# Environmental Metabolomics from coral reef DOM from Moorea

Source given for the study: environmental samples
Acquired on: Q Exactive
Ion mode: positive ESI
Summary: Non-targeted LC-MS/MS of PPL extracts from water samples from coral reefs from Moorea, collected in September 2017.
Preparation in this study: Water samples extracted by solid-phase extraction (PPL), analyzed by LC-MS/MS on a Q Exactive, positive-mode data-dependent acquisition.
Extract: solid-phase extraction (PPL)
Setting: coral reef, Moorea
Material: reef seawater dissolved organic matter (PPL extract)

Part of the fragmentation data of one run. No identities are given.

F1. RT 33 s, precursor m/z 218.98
• 134.999 — 1708
• 153.010 — 507
• 162.994 — 1702
• 172.978 — 1593
• 182.962 — 550
• 190.989 — 10000
• 200.973 — 8491

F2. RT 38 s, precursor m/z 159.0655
• 99.980 — 1156
• 117.991 — 10000
• 136.001 — 7690
• 141.007 — 545
• 159.065 — 2081

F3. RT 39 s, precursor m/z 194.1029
• 90.055 — 5176
• 98.060 — 579
• 102.055 — 10000
• 116.071 — 691
• 128.071 — 1976
• 134.081 — 1426
• 135.044 — 641
• 158.081 — 695
• 176.092 — 743
• 194.103 — 4272

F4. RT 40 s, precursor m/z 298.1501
• 98.060 — 595
• 99.044 — 1234
• 102.055 — 3557
• 104.071 — 1003
• 117.055 — 2400
• 122.081 — 4802
• 134.081 — 671
• 194.103 — 1196
• 238.129 — 1006
• 298.150 — 10000

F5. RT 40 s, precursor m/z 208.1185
• 88.076 — 5718
• 104.071 — 10000
• 112.076 — 728
• 116.071 — 9619
• 130.086 — 670
• 142.086 — 2153
• 148.097 — 7441
• 172.097 — 815
• 190.108 — 1249
• 208.118 — 9146

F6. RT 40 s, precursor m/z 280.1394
• 104.071 — 2861
• 116.071 — 1405
• 128.071 — 2362
• 132.066 — 1399
• 144.066 — 1691
• 188.092 — 2261
• 220.118 — 3455
• 230.103 — 2273
• 248.113 — 8994
• 280.140 — 10000

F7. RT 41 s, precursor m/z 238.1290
• 102.055 — 6509
• 104.071 — 2482
• 116.071 — 1047
• 134.081 — 3225
• 146.081 — 3003
• 172.943 — 2223
• 178.108 — 5518
• 190.953 — 1644
• 195.003 — 1428
• 238.129 — 10000

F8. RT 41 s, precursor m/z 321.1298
• 86.060 — 1237
• 88.039 — 812
• 102.055 — 1631
• 114.055 — 995
• 128.071 — 1270
• 146.081 — 3274
• 160.061 — 715
• 174.076 — 10000
• 188.092 — 669
• 321.130 — 946

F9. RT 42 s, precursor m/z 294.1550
• 98.060 — 2808
• 104.071 — 4556
• 130.086 — 4253
• 142.087 — 5522
• 158.082 — 2391
• 170.082 — 938
• 190.108 — 2039
• 202.108 — 2615
• 234.134 — 6099
• 294.155 — 10000

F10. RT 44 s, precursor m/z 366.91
• 251.916 — 806
• 269.926 — 10000
• 287.937 — 2783
• 349.161 — 1155

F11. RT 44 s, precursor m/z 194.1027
• 90.055 — 5352
• 98.060 — 597
• 102.055 — 10000
• 116.071 — 614
• 128.071 — 2001
• 134.081 — 1365
• 158.082 — 648
• 176.092 — 806
• 194.103 — 4387

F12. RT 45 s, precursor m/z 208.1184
• 88.076 — 5620
• 104.071 — 10000
• 112.076 — 728
• 116.071 — 9922
• 130.086 — 703
• 142.087 — 2246
• 148.097 — 7021
• 172.097 — 740
• 190.108 — 1355
• 208.118 — 9087

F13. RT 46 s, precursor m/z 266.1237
• 98.060 — 1373
• 99.044 — 2195
• 117.055 — 4548
• 122.081 — 1868
• 128.951 — 2363
• 134.081 — 3110
• 162.076 — 3254
• 174.076 — 6543
• 248.113 — 1809
• 266.124 — 10000

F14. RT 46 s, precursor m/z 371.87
• 122.081 — 795
• 274.882 — 10000
• 292.892 — 3674
• 331.001 — 1173

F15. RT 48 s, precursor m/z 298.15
• 98.060 — 651
• 99.044 — 1315
• 102.055 — 3777
• 104.071 — 994
• 117.055 — 2399
• 122.081 — 4822
• 134.081 — 715
• 194.103 — 1178
• 238.129 — 1048
• 298.150 — 10000

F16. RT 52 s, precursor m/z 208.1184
• 88.076 — 5864
• 104.071 — 10000
• 112.076 — 834
• 116.071 — 9580
• 130.086 — 649
• 142.086 — 2297
• 148.097 — 7559
• 172.097 — 795
• 190.108 — 1175
• 208.118 — 8613

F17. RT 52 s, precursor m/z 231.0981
• 102.055 — 5513
• 116.071 — 8164
• 143.082 — 9722
• 157.097 — 984
• 159.113 — 778
• 171.077 — 1202
• 185.093 — 1113
• 199.072 — 2839
• 203.103 — 10000
• 231.100 — 2065

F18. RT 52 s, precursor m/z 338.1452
• 102.055 — 1396
• 158.082 — 1606
• 170.082 — 891
• 182.082 — 689
• 200.092 — 946
• 218.103 — 10000
• 260.113 — 2700
• 302.125 — 784
• 320.135 — 5752
• 338.145 — 2500

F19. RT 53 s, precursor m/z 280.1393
• 104.071 — 1957
• 132.066 — 1127
• 158.082 — 720
• 160.061 — 2168
• 188.092 — 715
• 192.087 — 1093
• 220.118 — 1840
• 230.103 — 1296
• 248.113 — 10000
• 280.139 — 6284

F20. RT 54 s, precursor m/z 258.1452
• 84.045 — 408
• 141.102 — 10000
• 142.939 — 1144
• 144.066 — 2546
• 161.092 — 6611
• 169.097 — 7490
• 241.120 — 627
• 258.146 — 5322

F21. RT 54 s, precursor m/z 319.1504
• 97.039 — 287
• 104.071 — 141
• 111.056 — 1146
• 129.018 — 787
• 185.081 — 379
• 215.068 — 142
• 215.103 — 3489
• 300.990 — 157
• 301.104 — 433
• 319.150 — 10000

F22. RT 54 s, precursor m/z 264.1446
• 134.081 — 869
• 136.076 — 574
• 172.097 — 640
• 180.102 — 1007
• 196.097 — 2922
• 214.108 — 483
• 246.098 — 745
• 246.134 — 10000
• 264.145 — 1136

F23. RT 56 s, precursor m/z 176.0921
• 84.045 — 10000
• 106.992 — 645
• 116.071 — 7256
• 125.003 — 1311
• 144.066 — 4626
• 158.082 — 944
• 159.066 — 1057
• 176.092 — 857

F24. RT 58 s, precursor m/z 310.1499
• 101.060 — 3389
• 103.039 — 2092
• 122.081 — 2639
• 130.087 — 1548
• 144.066 — 1746
• 148.097 — 3452
• 158.082 — 10000
• 218.103 — 5679
• 250.129 — 1394
• 310.151 — 7817

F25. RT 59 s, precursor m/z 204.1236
• 83.049 — 436
• 104.071 — 10000
• 132.066 — 578
• 158.118 — 1345
• 186.113 — 408
• 187.087 — 484
• 204.124 — 4897

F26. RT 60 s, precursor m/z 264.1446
• 104.071 — 500
• 134.082 — 2047
• 172.097 — 978
• 180.102 — 913
• 196.097 — 2306
• 222.900 — 540
• 232.119 — 530
• 240.911 — 499
• 246.134 — 10000
• 264.145 — 1505

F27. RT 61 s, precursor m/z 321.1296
• 86.060 — 1220
• 88.039 — 945
• 100.076 — 405
• 102.055 — 1353
• 114.055 — 955
• 128.071 — 1045
• 146.081 — 3254
• 174.076 — 10000
• 321.131 — 847

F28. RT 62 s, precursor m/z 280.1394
• 104.071 — 1096
• 117.055 — 486
• 132.066 — 2253
• 160.061 — 1256
• 174.076 — 672
• 192.087 — 2365
• 220.118 — 836
• 230.103 — 1338
• 248.113 — 10000
• 280.139 — 4473

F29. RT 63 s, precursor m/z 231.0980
• 84.045 — 892
• 102.055 — 7656
• 116.071 — 6167
• 120.066 — 1560
• 157.061 — 1040
• 157.097 — 2507
• 171.077 — 1084
• 192.946 — 1172
• 203.103 — 10000
• 207.973 — 868

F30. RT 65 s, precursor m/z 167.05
• 84.960 — 9355
• 102.970 — 1820
• 107.026 — 8267
• 120.981 — 759
• 135.021 — 10000
• 143.997 — 523

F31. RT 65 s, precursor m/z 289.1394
• 86.060 — 1671
• 122.060 — 687
• 154.087 — 1055
• 172.097 — 10000
• 215.103 — 2673
• 289.140 — 5732

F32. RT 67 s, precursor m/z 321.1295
• 86.060 — 1377
• 88.040 — 891
• 102.055 — 1627
• 114.055 — 878
• 128.071 — 1218
• 146.081 — 3298
• 174.076 — 10000
• 321.131 — 692

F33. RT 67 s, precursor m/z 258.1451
• 127.087 — 10000
• 128.071 — 528
• 155.082 — 4714
• 201.124 — 2191

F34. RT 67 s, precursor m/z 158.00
• 78.997 — 1108
• 97.008 — 4187
• 106.992 — 4646
• 112.076 — 518
• 125.003 — 10000

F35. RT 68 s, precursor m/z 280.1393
• 84.045 — 2600
• 104.071 — 3828
• 116.071 — 2457
• 128.071 — 4397
• 144.066 — 3201
• 159.065 — 2196
• 176.092 — 2224
• 188.092 — 3306
• 220.118 — 4922
• 280.140 — 10000

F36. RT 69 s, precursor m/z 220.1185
• 84.045 — 649
• 104.071 — 10000
• 160.061 — 1467
• 170.081 — 447
• 220.118 — 7031

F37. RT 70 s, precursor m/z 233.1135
• 88.040 — 1860
• 102.055 — 10000
• 104.071 — 4888
• 124.040 — 1965
• 162.076 — 4175
• 173.092 — 3508
• 194.941 — 1567
• 201.087 — 1335
• 215.104 — 1417
• 233.116 — 1243

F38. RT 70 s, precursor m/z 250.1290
• 104.071 — 465
• 132.066 — 1267
• 144.066 — 421
• 160.061 — 1517
• 192.087 — 1271
• 200.092 — 536
• 218.103 — 10000
• 250.129 — 4631

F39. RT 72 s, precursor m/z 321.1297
• 86.060 — 1023
• 88.040 — 822
• 102.055 — 1621
• 114.055 — 983
• 128.071 — 1019
• 146.081 — 3198
• 174.076 — 10000
• 321.130 — 974

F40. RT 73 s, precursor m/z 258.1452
• 127.087 — 10000
• 128.071 — 641
• 155.082 — 5669
• 201.124 — 2473
• 241.119 — 464

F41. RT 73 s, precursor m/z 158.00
• 78.997 — 1040
• 97.008 — 4404
• 106.992 — 4902
• 125.003 — 10000

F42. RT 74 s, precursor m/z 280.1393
• 84.045 — 2771
• 104.071 — 3875
• 116.071 — 2659
• 128.071 — 4634
• 144.066 — 3438
• 159.066 — 2281
• 176.092 — 2391
• 188.092 — 3333
• 220.118 — 5112
• 280.140 — 10000

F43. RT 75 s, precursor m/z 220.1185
• 84.044 — 661
• 99.080 — 723
• 104.071 — 10000
• 111.044 — 591
• 122.081 — 908
• 128.071 — 1589
• 146.081 — 437
• 170.081 — 1678
• 188.092 — 831
• 220.118 — 5591

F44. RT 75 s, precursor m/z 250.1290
• 104.071 — 2145
• 132.066 — 1300
• 144.066 — 569
• 160.061 — 1688
• 192.087 — 1040
• 200.092 — 535
• 208.958 — 712
• 218.103 — 10000
• 226.923 — 815
• 250.129 — 5557

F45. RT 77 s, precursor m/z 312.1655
• 110.979 — 2697
• 127.039 — 6008
• 174.087 — 2491
• 217.964 — 2599
• 270.917 — 3822
• 273.790 — 2353
• 288.929 — 10000

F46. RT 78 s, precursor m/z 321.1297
• 86.060 — 1030
• 88.039 — 853
• 102.055 — 1447
• 114.055 — 990
• 128.071 — 1179
• 146.081 — 3276
• 174.076 — 10000
• 321.131 — 892

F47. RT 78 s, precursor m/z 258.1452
• 127.087 — 10000
• 128.071 — 764
• 155.082 — 5771
• 201.124 — 2393
• 216.952 — 468
• 222.158 — 427
• 226.181 — 490
• 234.953 — 575
• 241.118 — 437

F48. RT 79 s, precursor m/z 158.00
• 78.997 — 1029
• 97.008 — 4355
• 106.992 — 4790
• 125.003 — 10000

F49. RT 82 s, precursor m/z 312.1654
• 95.120 — 2250
• 127.039 — 9905
• 147.081 — 2765
• 176.144 — 2789
• 192.183 — 2557
• 234.774 — 2550
• 288.928 — 10000

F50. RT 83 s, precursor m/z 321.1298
• 86.060 — 1302
• 88.040 — 772
• 102.055 — 1631
• 114.055 — 893
• 128.071 — 1304
• 146.081 — 3137
• 174.076 — 10000
• 321.131 — 1006

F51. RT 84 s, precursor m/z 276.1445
• 90.055 — 3047
• 98.060 — 620
• 102.055 — 10000
• 128.071 — 1630
• 158.081 — 938
• 159.113 — 2432
• 176.092 — 5952
• 276.145 — 3120

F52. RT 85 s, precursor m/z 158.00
• 78.997 — 1054
• 97.008 — 4329
• 106.992 — 4941
• 125.003 — 10000

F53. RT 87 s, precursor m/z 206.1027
• 76.076 — 1350
• 86.060 — 4009
• 102.055 — 4224
• 116.053 — 1318
• 116.071 — 1775
• 146.045 — 643
• 146.081 — 10000
• 188.092 — 681
• 188.128 — 407
• 206.101 — 2487

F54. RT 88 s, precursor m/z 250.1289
• 86.060 — 558
• 90.055 — 1272
• 101.060 — 1242
• 104.071 — 10000
• 129.055 — 916
• 158.081 — 649
• 158.118 — 1179
• 208.957 — 762
• 218.103 — 546
• 250.129 — 1436

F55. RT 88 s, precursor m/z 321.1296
• 86.060 — 1226
• 88.039 — 803
• 102.055 — 1669
• 114.055 — 1047
• 128.071 — 1356
• 146.081 — 3137
• 160.061 — 574
• 174.076 — 10000
• 188.092 — 556
• 321.130 — 971

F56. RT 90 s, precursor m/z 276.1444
• 90.055 — 2959
• 98.060 — 607
• 102.055 — 10000
• 116.071 — 459
• 128.071 — 1666
• 158.081 — 1096
• 159.113 — 712
• 176.092 — 5830
• 276.144 — 2903

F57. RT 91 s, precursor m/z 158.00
• 78.997 — 1080
• 97.008 — 4390
• 106.992 — 4644
• 125.003 — 10000

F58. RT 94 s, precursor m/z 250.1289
• 86.060 — 727
• 98.097 — 480
• 101.060 — 1204
• 104.071 — 10000
• 126.091 — 502
• 129.055 — 921
• 158.082 — 700
• 158.118 — 1812
• 208.957 — 738
• 250.128 — 1509

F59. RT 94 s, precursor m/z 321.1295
• 86.060 — 1252
• 88.039 — 858
• 102.055 — 1876
• 114.055 — 987
• 128.071 — 1531
• 146.081 — 3176
• 160.061 — 1017
• 174.076 — 10000
• 188.092 — 1033
• 321.130 — 1024

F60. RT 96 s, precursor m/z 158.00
• 78.997 — 1107
• 97.008 — 4482
• 106.992 — 4934
• 125.003 — 10000

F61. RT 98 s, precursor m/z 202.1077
• 154.087 — 1132
• 184.097 — 10000
• 202.108 — 3992

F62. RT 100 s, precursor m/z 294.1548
• 98.060 — 2207
• 104.071 — 4299
• 130.086 — 3333
• 134.081 — 1740
• 142.086 — 4446
• 158.081 — 2188
• 190.108 — 1807
• 202.107 — 2422
• 234.134 — 4980
• 294.155 — 10000

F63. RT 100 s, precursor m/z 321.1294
• 86.060 — 1570
• 102.055 — 1951
• 114.055 — 1028
• 128.071 — 1610
• 132.066 — 1571
• 146.081 — 3589
• 160.060 — 2413
• 174.076 — 10000
• 188.092 — 2239
• 321.133 — 1377

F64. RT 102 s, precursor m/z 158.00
• 78.997 — 1185
• 97.008 — 4541
• 106.992 — 4771
• 125.003 — 10000

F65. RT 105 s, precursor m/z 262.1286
• 98.060 — 887
• 104.071 — 4995
• 184.097 — 1279
• 212.092 — 10000
• 230.103 — 425
• 234.134 — 7212
• 244.118 — 2576
• 262.129 — 4502

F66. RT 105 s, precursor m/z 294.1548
• 98.060 — 3091
• 104.071 — 5117
• 130.086 — 4429
• 142.086 — 6035
• 158.081 — 2336
• 170.081 — 1025
• 190.108 — 1912
• 202.108 — 3213
• 234.134 — 6187
• 294.155 — 10000

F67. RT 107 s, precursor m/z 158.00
• 78.997 — 1100
• 97.008 — 4409
• 106.992 — 4744
• 125.003 — 10000

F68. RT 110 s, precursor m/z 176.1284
• 97.008 — 1842
• 104.071 — 10000
• 106.992 — 2996
• 125.003 — 6782
• 144.065 — 407
• 158.003 — 1686
• 176.128 — 3049

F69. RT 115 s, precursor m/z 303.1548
• 86.060 — 745
• 125.060 — 332
• 147.077 — 1428
• 159.065 — 467
• 159.077 — 941
• 168.102 — 149
• 186.113 — 3318
• 215.104 — 1399
• 285.145 — 1349
• 303.155 — 10000

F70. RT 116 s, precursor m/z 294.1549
• 98.060 — 2622
• 104.071 — 4612
• 130.086 — 4141
• 142.086 — 5718
• 158.081 — 2131
• 170.081 — 1003
• 190.108 — 1907
• 202.108 — 2986
• 234.134 — 5938
• 294.155 — 10000

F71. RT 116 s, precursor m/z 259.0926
• 83.061 — 1313
• 129.018 — 845
• 143.082 — 5112
• 171.077 — 10000
• 199.072 — 3730
• 227.067 — 1376
• 259.093 — 4080

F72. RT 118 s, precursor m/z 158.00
• 78.997 — 907
• 97.008 — 4084
• 106.992 — 4465
• 125.003 — 10000

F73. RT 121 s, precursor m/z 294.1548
• 98.060 — 2585
• 104.071 — 4509
• 130.086 — 3962
• 142.086 — 5439
• 158.081 — 2145
• 170.081 — 997
• 190.108 — 2074
• 202.108 — 2812
• 234.134 — 6245
• 294.155 — 10000

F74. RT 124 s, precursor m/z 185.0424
• 84.960 — 10000
• 102.970 — 1780
• 120.981 — 552
• 125.060 — 603
• 125.986 — 797
• 126.092 — 498
• 143.997 — 1763
• 162.008 — 1039
• 167.070 — 505
• 185.043 — 1299

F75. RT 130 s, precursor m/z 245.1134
• 116.071 — 10000
• 157.097 — 4570
• 185.093 — 657
• 213.088 — 889
• 217.119 — 5977

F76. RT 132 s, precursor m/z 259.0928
• 83.061 — 1333
• 111.055 — 591
• 143.082 — 4983
• 171.077 — 10000
• 199.072 — 3301
• 227.067 — 1237
• 259.093 — 3555

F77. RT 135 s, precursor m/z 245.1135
• 116.071 — 10000
• 128.071 — 407
• 144.089 — 408
• 157.097 — 5132
• 174.076 — 423
• 185.092 — 666
• 213.087 — 968
• 217.119 — 6465
• 245.114 — 1152

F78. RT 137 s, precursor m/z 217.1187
• 86.097 — 1252
• 116.071 — 10000
• 128.070 — 602
• 144.089 — 433
• 157.097 — 818
• 174.076 — 410
• 189.067 — 501
• 217.122 — 1609

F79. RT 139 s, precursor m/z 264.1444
• 86.060 — 1087
• 104.071 — 10000
• 111.044 — 708
• 115.075 — 514
• 122.081 — 586
• 240.910 — 432
• 264.144 — 1213

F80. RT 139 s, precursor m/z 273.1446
• 84.044 — 707
• 116.071 — 1455
• 144.066 — 2174
• 158.082 — 762
• 159.065 — 422
• 176.092 — 10000
• 208.956 — 825
• 213.124 — 605
• 273.145 — 6885

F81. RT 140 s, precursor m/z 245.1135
• 116.071 — 10000
• 128.071 — 445
• 144.089 — 414
• 157.097 — 5229
• 174.076 — 453
• 185.092 — 750
• 213.087 — 1079
• 217.119 — 6694
• 245.114 — 1322

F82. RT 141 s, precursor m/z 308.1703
• 104.071 — 3833
• 126.091 — 1600
• 134.081 — 2681
• 144.102 — 2405
• 156.102 — 2922
• 198.113 — 804
• 204.123 — 1536
• 216.124 — 2727
• 248.150 — 4893
• 308.171 — 10000

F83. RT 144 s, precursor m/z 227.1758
• 79.054 — 325
• 96.081 — 1693
• 97.065 — 245
• 100.112 — 3516
• 107.086 — 458
• 114.092 — 1125
• 153.091 — 295
• 167.071 — 335
• 209.166 — 3096
• 227.176 — 10000

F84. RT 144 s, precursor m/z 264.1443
• 86.060 — 1033
• 104.071 — 10000
• 111.044 — 743
• 115.076 — 472
• 246.133 — 435
• 264.144 — 1581

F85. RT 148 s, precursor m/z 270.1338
• 104.071 — 1378
• 106.065 — 504
• 121.065 — 8521
• 149.060 — 10000
• 150.091 — 1227
• 166.086 — 853
• 178.086 — 1600
• 210.113 — 3542
• 252.124 — 515
• 270.134 — 5630

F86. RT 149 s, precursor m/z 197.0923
• 79.054 — 966
• 94.065 — 1187
• 120.045 — 911
• 122.060 — 1182
• 137.060 — 559
• 137.071 — 515
• 165.066 — 1664
• 165.102 — 1028
• 179.107 — 531
• 197.092 — 10000

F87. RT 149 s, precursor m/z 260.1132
• 75.056 — 404
• 86.097 — 625
• 143.118 — 1814
• 152.071 — 450
• 156.066 — 1003
• 182.081 — 789
• 200.092 — 10000
• 242.102 — 1394
• 260.113 — 9033

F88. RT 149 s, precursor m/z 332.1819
• 90.055 — 3186
• 98.060 — 4280
• 104.071 — 1907
• 116.071 — 1864
• 130.086 — 10000
• 183.113 — 2893
• 197.129 — 8853
• 201.124 — 6406
• 215.139 — 5244
• 225.124 — 3281

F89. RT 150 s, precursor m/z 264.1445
• 86.060 — 1095
• 104.071 — 10000
• 111.044 — 677
• 115.076 — 409
• 122.081 — 413
• 264.144 — 1510

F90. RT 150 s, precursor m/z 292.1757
• 95.086 — 451
• 128.071 — 1316
• 208.134 — 1327
• 232.119 — 593
• 242.139 — 534
• 274.165 — 10000
• 292.176 — 692

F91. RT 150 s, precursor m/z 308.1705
• 116.071 — 1587
• 126.055 — 1296
• 134.081 — 8105
• 144.066 — 5786
• 155.070 — 1183
• 173.081 — 1274
• 204.087 — 3040
• 216.123 — 1403
• 248.113 — 1383
• 308.170 — 10000

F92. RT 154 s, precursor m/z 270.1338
• 104.071 — 1426
• 106.065 — 547
• 121.065 — 7837
• 149.060 — 10000
• 150.092 — 1339
• 166.086 — 831
• 178.086 — 2000
• 210.113 — 3311
• 252.123 — 592
• 270.134 — 5830

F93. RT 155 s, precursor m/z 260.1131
• 156.066 — 1050
• 182.081 — 699
• 200.092 — 10000
• 242.103 — 921
• 260.113 — 9604

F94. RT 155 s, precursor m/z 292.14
• 100.076 — 484
• 128.071 — 10000
• 172.097 — 648
• 188.092 — 3074
• 200.092 — 612
• 232.118 — 4431
• 242.104 — 518
• 274.129 — 1080
• 274.165 — 876
• 292.140 — 3101

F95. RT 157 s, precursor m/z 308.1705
• 104.071 — 5645
• 112.076 — 3220
• 144.102 — 4243
• 156.102 — 5254
• 172.097 — 1281
• 184.097 — 1171
• 204.123 — 2089
• 216.123 — 3386
• 248.150 — 7285
• 308.171 — 10000

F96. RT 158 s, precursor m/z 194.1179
• 107.049 — 510
• 117.055 — 541
• 134.096 — 221
• 135.044 — 4912
• 162.092 — 1216
• 194.118 — 10000

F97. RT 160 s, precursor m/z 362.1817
• 102.055 — 5811
• 141.066 — 1827
• 158.081 — 779
• 162.077 — 1903
• 172.097 — 1722
• 173.092 — 1030
• 188.092 — 1614
• 256.118 — 767
• 288.144 — 2462
• 362.182 — 10000

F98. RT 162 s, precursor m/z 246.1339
• 98.060 — 1863
• 126.055 — 5356
• 136.076 — 2240
• 140.071 — 2313
• 158.081 — 5020
• 180.102 — 4939
• 186.076 — 7598
• 196.097 — 5913
• 214.107 — 1842
• 246.133 — 10000

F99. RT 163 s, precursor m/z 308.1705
• 104.071 — 5093
• 112.076 — 3530
• 144.102 — 4998
• 156.102 — 5117
• 172.097 — 1437
• 184.097 — 1113
• 204.123 — 2281
• 216.123 — 3884
• 248.149 — 7749
• 308.170 — 10000

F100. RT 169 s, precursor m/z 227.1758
• 83.086 — 411
• 100.112 — 10000
• 151.073 — 938
• 165.089 — 591
• 209.165 — 2991
• 227.176 — 4287

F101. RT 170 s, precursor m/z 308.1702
• 104.071 — 5146
• 112.076 — 2427
• 144.102 — 3464
• 156.102 — 4805
• 172.097 — 1464
• 204.124 — 1464
• 216.124 — 1766
• 248.150 — 6494
• 258.134 — 856
• 308.171 — 10000

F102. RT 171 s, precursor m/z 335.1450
• 86.060 — 1508
• 100.076 — 637
• 102.055 — 5034
• 114.055 — 518
• 128.071 — 3206
• 146.082 — 3245
• 174.076 — 8750
• 188.092 — 10000
• 317.142 — 494
• 317.178 — 509

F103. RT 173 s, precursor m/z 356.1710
• 130.159 — 692
• 160.076 — 2876
• 162.092 — 504
• 188.071 — 1075
• 252.123 — 10000
• 356.172 — 6499

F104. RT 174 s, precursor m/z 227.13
• 83.086 — 429
• 100.112 — 10000
• 151.073 — 2544
• 165.089 — 1625
• 209.165 — 3315

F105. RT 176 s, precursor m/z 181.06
• 78.995 — 3040
• 120.081 — 598
• 121.041 — 6743
• 121.084 — 2405
• 149.036 — 10000

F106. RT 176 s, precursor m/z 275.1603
• 84.045 — 2170
• 111.081 — 1111
• 116.071 — 2515
• 130.050 — 1196
• 144.066 — 3438
• 147.077 — 791
• 158.082 — 1047
• 163.073 — 1738
• 176.092 — 10000
• 211.072 — 847

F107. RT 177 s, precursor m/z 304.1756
• 104.071 — 1495
• 105.070 — 973
• 132.066 — 422
• 150.092 — 2954
• 151.075 — 415
• 182.118 — 1203
• 254.139 — 635
• 286.132 — 407
• 286.165 — 10000
• 304.176 — 7085

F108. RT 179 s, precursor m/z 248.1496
• 88.076 — 3125
• 104.071 — 10000
• 112.076 — 833
• 116.071 — 4722
• 142.086 — 727
• 174.067 — 662
• 190.107 — 3442
• 248.149 — 8262

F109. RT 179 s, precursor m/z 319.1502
• 84.045 — 3831
• 98.060 — 9224
• 116.071 — 2115
• 129.019 — 1151
• 144.066 — 4805
• 176.092 — 1639
• 241.119 — 3687
• 255.098 — 2502
• 269.114 — 2445
• 301.139 — 10000

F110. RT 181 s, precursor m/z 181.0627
• 78.995 — 2607
• 121.041 — 6479
• 149.036 — 10000

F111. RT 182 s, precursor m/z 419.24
• 205.134 — 475
• 237.161 — 598
• 247.145 — 884
• 265.154 — 544
• 279.170 — 380
• 297.180 — 1053
• 315.192 — 5405
• 419.240 — 10000

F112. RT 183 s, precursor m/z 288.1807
• 84.045 — 461
• 104.071 — 1903
• 144.066 — 458
• 152.107 — 521
• 157.134 — 439
• 160.097 — 776
• 193.159 — 845
• 221.154 — 449
• 256.155 — 10000
• 288.181 — 2625

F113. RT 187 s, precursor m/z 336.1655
• 88.076 — 2686
• 90.055 — 3130
• 102.055 — 10000
• 104.071 — 3032
• 116.071 — 5234
• 128.071 — 2150
• 158.081 — 3159
• 172.097 — 2140
• 176.092 — 4380
• 190.108 — 2448

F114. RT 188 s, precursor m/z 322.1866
• 102.055 — 804
• 104.071 — 3875
• 134.081 — 2350
• 140.107 — 2405
• 158.118 — 2703
• 170.118 — 2969
• 218.139 — 1069
• 230.139 — 2465
• 262.165 — 5791
• 322.187 — 10000

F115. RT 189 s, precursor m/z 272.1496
• 104.071 — 1754
• 108.081 — 264
• 132.066 — 424
• 150.092 — 2300
• 168.102 — 2108
• 182.118 — 216
• 194.162 — 157
• 254.139 — 1170
• 254.176 — 271
• 272.149 — 10000

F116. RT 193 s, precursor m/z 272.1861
• 86.060 — 554
• 104.071 — 3635
• 132.066 — 10000
• 133.101 — 2368
• 254.141 — 604
• 254.175 — 5786
• 272.186 — 5039

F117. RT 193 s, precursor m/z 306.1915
• 104.071 — 905
• 134.081 — 1323
• 222.149 — 1438
• 246.133 — 417
• 256.155 — 597
• 270.171 — 408
• 274.128 — 841
• 288.181 — 10000

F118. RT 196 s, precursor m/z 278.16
• 86.060 — 1450
• 104.071 — 10000
• 111.081 — 419
• 122.081 — 770
• 143.071 — 410
• 260.150 — 518
• 278.161 — 1697
